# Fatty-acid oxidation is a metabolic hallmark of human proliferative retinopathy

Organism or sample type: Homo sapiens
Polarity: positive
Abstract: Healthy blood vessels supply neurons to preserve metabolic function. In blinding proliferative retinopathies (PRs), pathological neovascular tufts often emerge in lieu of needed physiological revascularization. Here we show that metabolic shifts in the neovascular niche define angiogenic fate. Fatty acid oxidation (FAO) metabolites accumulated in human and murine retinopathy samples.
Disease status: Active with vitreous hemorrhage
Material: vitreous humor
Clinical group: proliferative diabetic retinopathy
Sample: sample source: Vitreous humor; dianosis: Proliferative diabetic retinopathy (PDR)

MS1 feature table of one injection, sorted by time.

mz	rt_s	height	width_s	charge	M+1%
425.326	105	1.4e5	8	-	-
203.107	105	1.4e5	4	-	-
421.368	105	1.3e5	5	-	-
179.179	105	1.2e5	5	-	-
353.305	105	1.2e5	5	-	-
321.167	106	1.3e6	4	1	15
343.154	106	8.5e5	4	1	22
283.263	106	5.5e5	6	1	20
327.078	106	4.9e5	4	-	-
105.034	106	4.5e5	6	-	-
339.289	106	3.3e5	5	-	-
277.180	106	3.0e5	7	-	-
397.331	106	2.9e5	5	-	-
353.139	106	2.7e5	4	-	-
528.223	106	2.1e5	4	-	-
337.274	106	2.1e5	7	-	-
259.191	106	2.0e5	6	-	-
225.221	106	1.7e5	12	-	-
360.181	106	1.7e5	5	-	-
253.253	106	1.7e5	7	-	-
397.295	106	1.7e5	6	-	-
291.268	106	1.4e5	6	-	-
409.331	106	1.4e5	5	-	-
369.300	106	1.4e5	4	-	-
453.357	106	1.3e5	6	-	-
441.321	106	1.2e5	4	-	-
423.347	106	1.2e5	5	-	-
377.305	106	1.2e5	5	-	-
521.420	106	1.1e5	3	-	-
207.211	106	1.0e5	3	-	-
125.132	106	9.8e4	5	-	-
116.053	106	1.1e6	6	-	-
255.232	106	6.6e5	5	-	-
446.239	106	6.1e5	5	1	21
504.280	106	5.3e5	5	1	30
378.212	106	5.1e5	6	-	-
253.216	106	5.0e5	6	-	-
287.237	106	3.4e5	5	-	-
337.105	106	3.3e5	4	-	-
156.138	106	3.0e5	5	-	-
